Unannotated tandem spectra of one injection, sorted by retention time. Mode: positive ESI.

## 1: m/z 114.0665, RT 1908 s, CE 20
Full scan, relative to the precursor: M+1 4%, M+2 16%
strong (>30%): 70.0651 114.0665

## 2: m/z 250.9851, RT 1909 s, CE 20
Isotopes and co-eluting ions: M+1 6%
strong (>30%): 196.9650 223.9770 241.9862 250.9869

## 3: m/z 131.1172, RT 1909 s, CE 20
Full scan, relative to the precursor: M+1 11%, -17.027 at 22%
strong (>30%): 86.0967
medium (5-30%): 131.1191

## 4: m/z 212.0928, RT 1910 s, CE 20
strong (>30%): 89.0592 212.0950

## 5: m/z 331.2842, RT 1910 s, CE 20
strong (>30%): 91.0542 149.0244

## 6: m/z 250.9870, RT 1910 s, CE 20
strong (>30%): 196.9650 223.9754 241.9874 250.9877

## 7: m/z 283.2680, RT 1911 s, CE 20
strong (>30%): 73.0279

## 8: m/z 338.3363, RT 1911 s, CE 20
strong (>30%): 90.0545 95.0847 338.3399

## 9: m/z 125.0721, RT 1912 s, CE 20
strong (>30%): 125.0713

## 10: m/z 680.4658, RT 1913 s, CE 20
strong (>30%): 663.4531 664.4611
medium (5-30%): 607.3919 665.4611

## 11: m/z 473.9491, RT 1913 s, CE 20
strong (>30%): 464.9593 473.9538

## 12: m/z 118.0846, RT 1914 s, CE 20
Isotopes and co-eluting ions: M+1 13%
strong (>30%): 72.0809
medium (5-30%): 70.0651

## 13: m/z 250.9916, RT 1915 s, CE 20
strong (>30%): 196.9654 223.9767 241.9872 250.9877

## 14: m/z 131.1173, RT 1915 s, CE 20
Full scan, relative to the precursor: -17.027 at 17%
strong (>30%): 86.0963
medium (5-30%): 131.1179

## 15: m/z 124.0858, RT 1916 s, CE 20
strong (>30%): 122.0967

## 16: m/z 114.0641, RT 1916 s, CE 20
strong (>30%): 70.0657 114.0662

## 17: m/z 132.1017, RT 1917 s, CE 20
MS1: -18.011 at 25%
strong (>30%): 86.0966

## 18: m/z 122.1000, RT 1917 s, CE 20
strong (>30%): 122.0972

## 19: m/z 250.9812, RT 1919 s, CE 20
strong (>30%): 196.9662 223.9762 241.9883

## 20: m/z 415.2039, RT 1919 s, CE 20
strong (>30%): 119.0858

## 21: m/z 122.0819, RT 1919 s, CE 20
strong (>30%): 122.0957

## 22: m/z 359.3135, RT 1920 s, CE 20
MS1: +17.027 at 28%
strong (>30%): 163.0755

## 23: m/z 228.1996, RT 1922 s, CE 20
strong (>30%): 83.0853 95.0856 109.1011

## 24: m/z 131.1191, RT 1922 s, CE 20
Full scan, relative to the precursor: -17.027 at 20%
strong (>30%): 86.0963

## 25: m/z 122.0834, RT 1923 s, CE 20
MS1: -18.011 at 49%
strong (>30%): 122.0978

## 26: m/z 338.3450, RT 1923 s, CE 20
strong (>30%): 338.3417

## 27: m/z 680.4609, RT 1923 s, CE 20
strong (>30%): 663.4531 664.4579
medium (5-30%): 607.3877 665.4603

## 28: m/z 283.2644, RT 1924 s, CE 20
strong (>30%): 282.1013

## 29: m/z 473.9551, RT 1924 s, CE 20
strong (>30%): 464.9608 473.9590

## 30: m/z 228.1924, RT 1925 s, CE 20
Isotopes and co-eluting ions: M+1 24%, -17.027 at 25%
strong (>30%): 67.0537 81.0702 95.0859 97.1000 109.1019

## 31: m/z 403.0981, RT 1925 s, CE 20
strong (>30%): 385.0810

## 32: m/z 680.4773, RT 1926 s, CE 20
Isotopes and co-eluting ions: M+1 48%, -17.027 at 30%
strong (>30%): 663.4539 664.4539
medium (5-30%): 607.3865 665.4578

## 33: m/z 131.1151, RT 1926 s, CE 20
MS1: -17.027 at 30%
strong (>30%): 86.0962

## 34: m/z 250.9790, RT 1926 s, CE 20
strong (>30%): 196.9652 223.9765 241.9868

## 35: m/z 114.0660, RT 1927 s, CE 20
strong (>30%): 70.0649 114.0663

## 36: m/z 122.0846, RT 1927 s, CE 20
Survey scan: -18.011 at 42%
strong (>30%): 122.0965

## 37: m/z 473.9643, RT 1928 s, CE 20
strong (>30%): 464.9518

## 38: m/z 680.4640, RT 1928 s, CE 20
strong (>30%): 663.4517 664.4556
medium (5-30%): 607.3922 665.4569

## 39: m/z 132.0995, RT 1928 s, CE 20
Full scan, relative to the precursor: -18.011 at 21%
strong (>30%): 86.0966

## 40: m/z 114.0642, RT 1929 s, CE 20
strong (>30%): 70.0653 114.0666

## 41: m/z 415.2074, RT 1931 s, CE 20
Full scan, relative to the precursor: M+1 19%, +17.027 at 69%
strong (>30%): 119.0860

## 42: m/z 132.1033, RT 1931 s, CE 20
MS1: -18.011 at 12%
strong (>30%): 86.0966

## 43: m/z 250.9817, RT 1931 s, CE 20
strong (>30%): 196.9667 223.9771 241.9883

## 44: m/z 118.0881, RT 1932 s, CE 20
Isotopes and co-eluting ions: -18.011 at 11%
strong (>30%): 72.0808

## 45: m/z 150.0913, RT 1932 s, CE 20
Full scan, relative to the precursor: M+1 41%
strong (>30%): 150.0912

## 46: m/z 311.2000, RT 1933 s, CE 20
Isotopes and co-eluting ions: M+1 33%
strong (>30%): 91.0549 311.1994

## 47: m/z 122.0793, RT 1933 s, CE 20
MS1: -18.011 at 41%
strong (>30%): 122.0964

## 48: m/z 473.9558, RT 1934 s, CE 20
strong (>30%): 464.9579 473.9569

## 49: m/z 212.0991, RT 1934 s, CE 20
strong (>30%): 212.0976

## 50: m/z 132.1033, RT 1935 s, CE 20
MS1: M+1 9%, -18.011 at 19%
strong (>30%): 86.0964

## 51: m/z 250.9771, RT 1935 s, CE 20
strong (>30%): 196.9657 223.9763 241.9875

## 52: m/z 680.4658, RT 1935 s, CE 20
strong (>30%): 663.4529 664.4566
medium (5-30%): 607.3886 665.4655

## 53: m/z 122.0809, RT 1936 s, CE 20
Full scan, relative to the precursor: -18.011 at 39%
strong (>30%): 122.0975

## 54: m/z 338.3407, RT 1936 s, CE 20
strong (>30%): 90.0552 338.3432

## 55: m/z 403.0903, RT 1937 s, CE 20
strong (>30%): 385.0807 403.0919

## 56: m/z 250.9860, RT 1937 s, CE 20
strong (>30%): 196.9659 223.9764 241.9864 250.9878

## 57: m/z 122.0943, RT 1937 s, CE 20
strong (>30%): 122.0966

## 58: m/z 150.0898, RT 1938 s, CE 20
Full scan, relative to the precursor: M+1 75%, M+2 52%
strong (>30%): 150.0916

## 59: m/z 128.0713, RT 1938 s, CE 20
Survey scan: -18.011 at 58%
strong (>30%): 84.0806

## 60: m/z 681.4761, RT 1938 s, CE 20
strong (>30%): 663.4555 664.4553
medium (5-30%): 607.3886 608.3942 665.4595

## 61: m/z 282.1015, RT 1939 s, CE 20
strong (>30%): 73.0280 282.1017

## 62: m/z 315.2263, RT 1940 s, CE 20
strong (>30%): 91.0543 149.0243 279.2334 315.2303

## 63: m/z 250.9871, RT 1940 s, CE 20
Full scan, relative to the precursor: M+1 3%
strong (>30%): 196.9661 223.9763 241.9873 250.9872

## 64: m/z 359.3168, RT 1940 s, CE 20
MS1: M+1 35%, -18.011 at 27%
strong (>30%): 163.0753

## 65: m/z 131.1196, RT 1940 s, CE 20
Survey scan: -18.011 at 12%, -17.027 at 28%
strong (>30%): 86.0964

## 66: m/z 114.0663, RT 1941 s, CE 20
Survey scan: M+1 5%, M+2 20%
strong (>30%): 70.0652 114.0665

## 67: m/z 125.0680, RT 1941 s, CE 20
strong (>30%): 125.0717

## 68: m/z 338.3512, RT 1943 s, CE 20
strong (>30%): 90.0551

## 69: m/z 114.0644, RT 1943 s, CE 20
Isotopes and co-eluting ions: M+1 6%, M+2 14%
strong (>30%): 70.0651 114.0664

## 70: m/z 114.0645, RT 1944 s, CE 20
strong (>30%): 70.0648 114.0662

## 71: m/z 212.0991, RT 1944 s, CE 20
strong (>30%): 212.0948

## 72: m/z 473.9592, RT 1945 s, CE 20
strong (>30%): 464.9536 473.9589

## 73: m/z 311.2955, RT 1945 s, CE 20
strong (>30%): 91.0538
medium (5-30%): 250.9844

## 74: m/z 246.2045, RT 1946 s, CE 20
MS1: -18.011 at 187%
strong (>30%): 246.2061

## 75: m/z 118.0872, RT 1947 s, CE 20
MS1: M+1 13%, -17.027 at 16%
strong (>30%): 72.0810

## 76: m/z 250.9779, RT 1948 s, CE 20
strong (>30%): 196.9659 223.9759 241.9869

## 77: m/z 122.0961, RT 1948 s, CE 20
strong (>30%): 122.0978

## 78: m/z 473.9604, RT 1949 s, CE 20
strong (>30%): 464.9586 473.9575

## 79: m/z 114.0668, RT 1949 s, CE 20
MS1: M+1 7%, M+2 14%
strong (>30%): 70.0658 114.0664

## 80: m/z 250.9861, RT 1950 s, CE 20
strong (>30%): 196.9662 223.9767 241.9865 250.9864

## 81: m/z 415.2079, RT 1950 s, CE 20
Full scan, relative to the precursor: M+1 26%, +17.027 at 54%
strong (>30%): 119.0860

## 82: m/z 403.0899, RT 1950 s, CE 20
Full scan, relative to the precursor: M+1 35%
strong (>30%): 385.0822

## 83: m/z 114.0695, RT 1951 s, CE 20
strong (>30%): 70.0647 114.0665

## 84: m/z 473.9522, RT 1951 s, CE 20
strong (>30%): 464.9555 473.9559

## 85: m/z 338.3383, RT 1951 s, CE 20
strong (>30%): 90.0555 338.3416

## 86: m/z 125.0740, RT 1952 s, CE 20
strong (>30%): 84.0445 125.0723

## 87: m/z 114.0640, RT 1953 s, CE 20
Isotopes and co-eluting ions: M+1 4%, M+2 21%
strong (>30%): 70.0650 114.0663

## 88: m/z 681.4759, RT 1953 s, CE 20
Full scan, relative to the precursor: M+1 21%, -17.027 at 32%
strong (>30%): 663.4525 664.4545
medium (5-30%): 607.3896 608.3865 665.4547

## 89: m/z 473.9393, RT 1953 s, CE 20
strong (>30%): 464.9567

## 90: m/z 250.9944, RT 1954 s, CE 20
strong (>30%): 196.9655 223.9757 241.9866

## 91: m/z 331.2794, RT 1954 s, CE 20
strong (>30%): 91.0544 149.0241

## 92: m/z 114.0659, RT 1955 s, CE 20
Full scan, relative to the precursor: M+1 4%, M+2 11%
strong (>30%): 70.0646 114.0667

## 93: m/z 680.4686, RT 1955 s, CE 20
strong (>30%): 663.4533 664.4615
medium (5-30%): 607.3882 665.4576

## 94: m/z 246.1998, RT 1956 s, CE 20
strong (>30%): 246.2071

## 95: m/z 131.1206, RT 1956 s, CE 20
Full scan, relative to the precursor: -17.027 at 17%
strong (>30%): 86.0966
medium (5-30%): 131.1176

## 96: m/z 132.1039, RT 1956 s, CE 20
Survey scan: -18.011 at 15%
strong (>30%): 86.0962

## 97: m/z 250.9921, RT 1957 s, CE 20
strong (>30%): 196.9666 223.9767 241.9876

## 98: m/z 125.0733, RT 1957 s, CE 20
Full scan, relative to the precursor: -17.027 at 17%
strong (>30%): 125.0711

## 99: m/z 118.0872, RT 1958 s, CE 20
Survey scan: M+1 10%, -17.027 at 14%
strong (>30%): 72.0806

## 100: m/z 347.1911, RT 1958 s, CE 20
strong (>30%): 313.2702

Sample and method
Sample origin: Homo sapiens
Mass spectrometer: Bruker Impact II QqTOF
Study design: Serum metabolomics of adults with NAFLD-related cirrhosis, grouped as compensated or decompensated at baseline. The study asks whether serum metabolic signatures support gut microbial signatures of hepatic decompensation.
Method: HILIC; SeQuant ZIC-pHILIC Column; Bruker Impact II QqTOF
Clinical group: compensated NAFLD-related cirrhosis
Material: serum
Sample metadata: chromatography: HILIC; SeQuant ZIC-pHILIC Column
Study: Cirrhosis-related metabolomics study
